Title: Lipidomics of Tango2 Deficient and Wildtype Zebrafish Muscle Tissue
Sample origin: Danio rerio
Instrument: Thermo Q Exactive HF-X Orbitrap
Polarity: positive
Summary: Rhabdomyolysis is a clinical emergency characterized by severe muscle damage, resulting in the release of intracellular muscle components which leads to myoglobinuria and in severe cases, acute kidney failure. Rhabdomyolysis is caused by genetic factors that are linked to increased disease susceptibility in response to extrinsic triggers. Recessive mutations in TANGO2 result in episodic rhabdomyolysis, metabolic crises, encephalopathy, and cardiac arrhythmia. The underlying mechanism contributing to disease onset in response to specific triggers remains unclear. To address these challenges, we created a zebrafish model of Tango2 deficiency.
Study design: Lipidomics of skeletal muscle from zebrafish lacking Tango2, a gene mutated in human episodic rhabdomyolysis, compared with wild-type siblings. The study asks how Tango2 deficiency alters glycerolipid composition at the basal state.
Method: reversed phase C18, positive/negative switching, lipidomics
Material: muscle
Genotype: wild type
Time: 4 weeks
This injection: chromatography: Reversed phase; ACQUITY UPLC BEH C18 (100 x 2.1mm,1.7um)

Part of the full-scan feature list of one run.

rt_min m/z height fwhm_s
10.17 632.5256 1.0e7 7
10.17 591.5823 9.8e6 7
10.17 1624.1779 5.5e6 7
10.17 1656.1967 5.3e6 6
10.17 597.4885 5.1e6 6
10.17 1654.1853 5.0e6 7
10.17 335.2580 4.8e6 14
10.17 282.2792 4.2e6 54
10.17 851.6372 3.1e6 6
10.17 828.5551 2.8e6 7
10.19 736.5286 1.8e7 7
10.19 936.6492 1.3e7 7
10.19 1668.1975 9.9e6 7
10.19 669.5454 9.2e6 6
10.19 736.5849 6.9e6 5
10.19 1586.1157 6.7e6 10
10.19 844.6230 6.7e6 7
10.19 872.5574 3.6e6 6
10.19 906.2588 2.3e6 7
10.22 385.2739 2.1e7 9
10.22 1496.0485 1.4e7 5
10.22 1513.1771 1.3e7 5
10.22 364.2613 1.1e7 7
10.22 1549.1859 1.1e7 7
10.22 838.6170 8.9e6 5
10.22 770.5104 8.5e6 6
10.22 1452.0960 8.5e6 7
10.22 1515.1758 5.9e6 5
10.22 1463.1551 4.0e6 5
10.22 1502.4104 3.8e6 54
10.22 1438.1388 3.3e6 11
10.24 607.5088 3.2e7 7
10.24 603.5350 2.3e7 9
10.24 781.5948 1.9e7 9
10.24 633.5254 1.6e7 10
10.24 804.5535 1.4e7 11
10.24 556.5304 1.4e7 7
10.24 1587.2143 1.4e7 6
10.24 1522.0660 1.2e7 5
10.24 1511.1766 1.2e7 9
10.24 1527.0597 9.2e6 5
10.24 1487.1596 6.9e6 5
10.24 663.5353 6.7e6 9
10.24 266.2844 6.5e6 5
10.24 390.2771 5.5e6 6
10.24 1485.1636 4.9e6 5
10.24 538.5200 4.6e6 7
10.24 508.2826 4.4e6 5
10.24 1612.1449 3.6e6 6
10.24 1573.1831 2.2e6 6
10.26 1507.2369 1.4e7 6
10.26 716.5595 1.3e7 13
10.26 868.5856 1.0e7 6
10.26 1491.0575 9.0e6 5
10.26 727.5688 7.7e6 7
10.26 1521.0826 7.1e6 8
10.26 1502.1730 6.6e6 13
10.26 800.5210 6.5e6 6
10.26 690.5434 4.5e6 9
10.26 726.5624 4.4e6 5
10.26 226.1203 4.1e6 46
10.26 354.2793 3.2e6 14
10.28 1525.1975 3.4e7 6
10.28 259.3126 8.8e6 6
10.28 483.5267 8.7e6 5
10.28 1462.0814 8.2e6 5
10.28 337.2738 6.4e6 8
10.28 1525.1038 5.3e6 6
10.28 1451.1477 4.8e6 6
10.28 1484.0688 4.8e6 8
10.28 1651.4449 2.6e6 11
10.30 553.5301 2.8e7 8
10.30 531.5482 2.8e7 9
10.30 512.5312 2.2e7 8
10.30 289.3232 2.1e7 8
10.30 1084.0712 1.3e7 5
10.30 270.3064 1.3e7 8
10.30 682.5399 1.1e7 8
10.30 665.5142 8.1e6 8
10.30 537.5564 7.5e6 5
10.30 1068.0973 6.9e6 6
10.30 822.5360 5.4e6 9
10.30 928.6442 4.6e6 5
10.30 912.6488 3.8e6 6
10.30 1354.3735 3.5e6 45
10.30 1577.4285 2.6e6 11
10.32 818.5687 1.6e7 6
10.32 1550.1109 1.1e7 9
10.32 837.5492 7.5e6 8
10.32 1508.0647 7.3e6 8
10.32 1464.1489 5.5e6 5
10.32 800.5606 5.5e6 6
10.32 506.4936 4.7e6 6
10.32 749.6161 4.6e6 5
10.32 735.4945 3.1e6 8
10.32 1798.4882 2.5e6 24
10.34 776.5555 2.4e7 14
10.34 962.6646 1.8e7 8
10.34 730.5748 1.7e7 10
10.34 1538.1117 1.7e7 6
10.34 1512.0962 1.3e7 6
10.34 623.3862 9.8e6 6
10.34 778.5968 6.0e6 10
10.34 341.3052 5.6e6 5
10.34 1490.1601 4.0e6 8
10.34 695.5609 3.9e6 6
10.34 1572.4292 2.9e6 8
10.34 658.5428 2.8e6 8
10.34 250.0533 2.6e6 47
10.36 1532.0691 3.2e7 5
10.36 609.5248 2.1e7 8
10.36 788.5207 1.9e7 8
10.36 820.6228 1.8e7 8
10.36 635.5403 1.0e7 8
10.36 756.5909 9.9e6 8
10.36 1586.1878 7.0e6 5
10.36 1517.0746 6.6e6 9
10.36 1520.0699 6.1e6 10
10.36 589.4830 4.7e6 6
10.36 1722.4706 4.6e6 17
10.36 1515.1359 4.3e6 15
10.36 804.4958 4.1e6 6
10.36 1646.4518 2.2e6 17
10.36 597.4886 2.1e6 8
10.38 904.6436 2.7e7 6
10.38 850.6285 1.7e7 12
10.38 826.6331 1.2e7 6
10.38 1558.0757 1.2e7 5
10.38 1552.1755 1.2e7 8
10.38 882.5983 8.7e6 9
10.38 1540.1608 7.3e6 14
10.38 1613.2045 4.5e6 9
10.38 1428.3925 4.3e6 32
10.38 1649.1955 4.3e6 5
10.38 226.1355 3.8e6 36
10.38 616.5019 3.4e6 6
10.38 313.2736 2.2e6 6
10.41 1600.1328 2.3e7 6
10.41 1602.1752 2.0e7 4
10.41 629.5497 1.0e7 9
10.41 1640.1974 9.9e6 9
10.41 1630.1933 9.8e6 6
10.41 1591.1699 4.5e6 12
10.41 1614.1626 4.3e6 8
10.41 339.2894 4.0e6 5
10.41 1503.4099 2.6e6 8
10.43 1618.1823 2.9e7 8
10.43 1694.2119 2.6e7 6
10.43 1593.1696 2.1e7 9
10.43 742.5754 1.8e7 8
10.43 1626.1497 1.2e7 6
10.43 1566.1602 1.0e7 10
10.43 797.5094 6.9e6 6
10.43 1579.1842 6.8e6 10
10.43 930.6602 5.6e6 8
10.43 1682.2135 3.8e6 5
10.43 1684.2191 3.6e6 5
10.43 1796.4863 3.6e6 32
10.45 1632.1981 2.9e7 8
10.45 872.5580 2.3e7 9
10.45 1628.1807 1.2e7 8
10.45 1576.1329 8.8e6 12
10.45 1477.0988 7.7e6 6
10.45 1652.2006 7.1e6 6
10.45 1565.1479 5.0e6 12
10.45 522.5250 4.7e6 5
10.45 1586.1501 3.7e6 6
10.45 641.5492 3.0e6 8
10.45 1517.1661 2.2e6 10
10.47 866.6279 1.4e7 6
10.47 845.5856 4.9e6 15
10.47 378.2771 4.6e6 9
10.47 1059.2940 2.9e6 10
10.49 886.6334 2.2e7 8
10.49 1422.1283 1.5e7 5
10.49 569.5412 1.3e7 8
10.49 710.5616 1.2e7 8
10.49 621.5252 1.1e7 8
10.49 1453.0973 1.0e7 5
10.49 1473.1031 9.0e6 5
10.49 668.6194 8.4e6 15
10.49 1503.1176 6.4e6 9
10.49 1483.1467 5.4e6 6
10.49 1723.4687 4.1e6 56
10.49 268.2636 3.8e6 12
10.49 1476.1006 3.4e6 5
10.49 279.0934 3.2e6 17
10.49 1498.4129 3.0e6 14
10.49 1133.3133 2.3e6 17
10.51 589.5198 1.8e7 8
10.51 719.6077 1.4e7 8
10.51 563.5035 8.7e6 9
10.51 922.6539 8.5e6 8
10.51 704.5228 7.9e6 8
10.51 780.5913 7.8e6 8
10.51 583.5092 7.3e6 5
10.51 780.6353 6.4e6 13
10.51 552.5350 5.6e6 8
10.51 361.2738 5.4e6 6
10.51 884.6134 5.2e6 10
10.51 364.2615 4.0e6 5
10.51 387.2895 3.6e6 6
10.51 776.5212 3.6e6 5
10.51 390.2769 3.3e6 6
10.51 301.1524 2.1e6 14
10.53 756.5529 3.3e7 13
10.53 730.5385 2.2e7 8
10.53 591.5358 7.1e6 8
10.53 701.6196 6.7e6 9
10.53 827.6669 6.5e6 7
10.53 774.5470 4.1e6 5
10.53 681.6505 2.9e6 15
10.53 481.1472 2.9e6 10
10.53 1725.4661 2.5e6 17
10.53 686.6284 2.4e6 5
10.53 831.5737 2.3e6 7
10.53 1355.3752 2.1e6 13
10.56 383.1398 3.1e7 6
10.56 685.4364 2.8e7 5
10.56 765.5792 2.4e7 5
10.56 836.5469 1.9e7 9
10.56 701.4099 1.7e7 5
10.56 251.0469 1.2e7 5
10.56 722.5261 1.2e7 5
10.56 708.5132 7.7e6 5
10.56 844.5831 7.1e6 17
10.56 240.2322 6.4e6 12
10.58 846.6383 2.0e7 5
10.58 876.6097 1.2e7 5
10.58 798.5639 1.0e7 6
10.58 763.6330 8.1e6 5
10.58 218.8646 7.9e6 16
10.58 912.6475 5.8e6 6
10.58 631.5295 5.5e6 9
10.58 384.3261 4.9e6 19
10.58 657.5453 4.0e6 7
10.58 429.3729 3.3e6 5
10.58 906.2600 2.4e6 15
10.60 731.6075 3.4e7 7
10.60 776.6175 3.4e7 6
10.60 1588.1981 3.0e7 6
10.60 1614.2090 2.6e7 6
10.60 814.5365 2.4e7 6
10.60 782.6071 2.3e7 8
10.60 677.5508 2.2e7 8
10.60 1562.1810 1.4e7 5
10.60 755.6062 8.7e6 5
10.60 427.8174 6.9e6 5
10.60 707.5783 5.1e6 5
10.60 740.5789 4.7e6 10
10.60 641.5149 4.5e6 8
10.60 658.5425 4.0e6 9
10.60 753.5584 2.4e6 9
10.62 1532.1696 1.5e7 21
10.62 1507.1554 1.4e7 14
10.62 1481.1438 7.2e6 18
10.62 354.2791 5.5e6 9
10.62 1575.1141 5.4e6 8
10.62 1610.1133 4.9e6 5
10.62 830.5110 4.4e6 5
10.62 310.3105 2.7e6 9
10.64 1578.1523 2.0e7 9
10.64 1558.1813 1.6e7 12
10.64 1517.1381 5.1e6 10
10.66 880.6443 1.3e7 8
10.66 496.3401 1.0e7 10
10.66 1602.1467 8.6e6 6
10.66 1623.2151 7.5e6 26
10.66 478.3298 6.8e6 8
10.69 218.8690 1.7e7 13
10.69 522.3556 3.5e6 13
10.69 1501.1660 2.7e6 8
10.71 226.1203 4.9e6 13
10.71 700.5293 3.8e6 15
10.73 1504.1730 3.4e7 6
10.73 1478.1549 2.4e7 8
10.73 1542.1517 1.6e7 10
10.73 504.3453 5.7e6 9
10.75 1492.1835 1.8e7 6
10.75 766.5948 1.5e7 10
10.75 1491.1873 1.2e7 5
10.75 1530.1865 1.1e7 8
10.75 502.4986 1.0e7 6
10.75 1510.1208 9.9e6 6
10.75 723.4943 7.9e6 10
10.75 938.6614 5.0e6 5
10.75 1024.7338 4.2e6 5
10.77 770.6059 3.2e7 8
10.77 798.5402 2.2e7 9
10.77 738.5448 1.9e7 6
10.77 874.6319 1.4e7 6
10.77 1537.1395 9.1e6 6
10.77 837.5496 9.0e6 12
10.77 538.5195 8.0e6 6
10.77 741.5559 7.0e6 5
10.77 337.2739 6.6e6 10
10.77 623.5393 4.3e6 8
10.77 841.6809 3.9e6 9
10.77 1593.1693 3.7e6 8
10.77 364.2609 3.6e6 5
10.79 782.6075 2.7e7 6
10.79 639.5355 2.6e7 8
10.79 609.5268 1.5e7 9
10.79 783.6446 1.1e7 6
10.79 759.6110 1.1e7 18
10.79 753.6148 1.1e7 14
10.79 1624.2267 8.9e6 14
10.79 1517.2112 6.5e6 5
10.79 387.2898 6.2e6 4
10.79 1566.1469 6.0e6 17
10.79 807.6110 4.0e6 9
10.79 778.5351 3.5e6 6
10.79 1133.3136 3.3e6 38
10.79 856.6318 2.8e6 8
10.81 824.5576 2.8e7 8
10.81 732.5902 2.2e7 17
10.81 573.4887 2.0e7 8
10.81 608.5258 2.0e7 6
10.81 591.4991 1.7e7 8
10.81 792.6082 1.6e7 6
10.81 1634.2136 8.0e6 6
10.81 613.4801 6.6e6 6
10.81 861.6209 4.4e6 30
10.81 856.5848 2.8e6 8
10.84 599.5042 3.2e7 9
10.84 339.2895 2.4e7 13
10.84 639.4973 1.2e7 6
10.84 1622.2117 7.8e6 26
10.84 1592.1817 5.9e6 12
10.84 524.3716 4.2e6 5
10.84 513.5380 2.6e6 33
10.86 964.6793 2.5e7 7
10.86 1504.1309 1.3e7 5
10.86 846.6392 1.1e7 9
10.86 615.5360 6.3e6 8
10.86 495.2660 4.3e6 17
10.88 1508.1672 2.8e7 9
10.88 790.5370 2.4e7 7
10.88 1563.1074 1.2e7 5
10.88 551.5041 1.0e7 7
10.88 692.5222 9.7e6 8
10.88 1529.1351 9.2e6 8
10.88 1606.2152 8.7e6 7
10.88 341.3050 8.4e6 7
10.88 726.5440 6.6e6 7
10.88 330.2791 5.6e6 5
10.88 606.5528 5.5e6 8
10.88 806.5104 4.4e6 5
10.88 1649.2311 3.7e6 14
10.88 1478.1175 3.5e6 5
10.90 1496.1682 3.2e7 5
10.90 1542.1498 3.0e7 7
10.90 1512.0998 2.2e7 7
10.90 1516.1343 1.9e7 7
10.90 1569.1992 1.1e7 4
10.90 1436.0724 8.5e6 5
10.90 1462.0858 8.2e6 7
10.90 1466.1186 8.2e6 5
10.90 816.6387 7.4e6 7
10.90 1583.1918 4.9e6 8
10.90 1482.1491 4.9e6 9
10.90 308.2948 4.4e6 7
10.90 619.6135 4.2e6 7
10.90 611.5393 3.8e6 17
10.90 310.3104 2.9e6 7
10.90 697.5762 2.3e6 5
10.92 808.6231 3.1e7 16
10.92 313.2737 2.2e7 13
10.92 1594.2177 1.5e7 5
10.92 1492.1335 1.3e7 7
10.92 218.8717 7.4e6 8
10.92 1637.2332 6.7e6 7
10.92 740.5187 6.5e6 9
10.92 311.2369 5.6e6 7
10.92 623.5026 5.0e6 10
10.92 792.5918 3.8e6 44
10.92 510.3559 3.8e6 14
10.92 711.5679 2.2e6 18
10.94 684.5568 2.8e7 8
10.94 641.5149 2.6e7 8
10.94 758.6072 1.9e7 12
10.94 667.5307 1.8e7 8
10.94 1584.1992 1.2e7 9
10.94 1588.2278 9.5e6 13
10.94 848.6562 7.9e6 6
10.94 649.5182 4.4e6 10
10.94 281.2953 4.0e6 14
10.94 481.1601 1.9e6 8
10.97 858.5987 2.5e7 6
10.97 282.2793 2.0e7 18
10.97 663.4950 7.9e6 8
10.97 689.5104 7.0e6 6
10.97 1012.6802 6.6e6 5
10.97 844.6334 6.6e6 8
10.97 1764.2901 6.5e6 5
10.97 1672.2297 5.1e6 5
10.97 956.6732 4.7e6 6
10.97 679.4703 3.4e6 5
10.97 1650.2359 2.9e6 12
10.97 755.5587 2.3e6 10
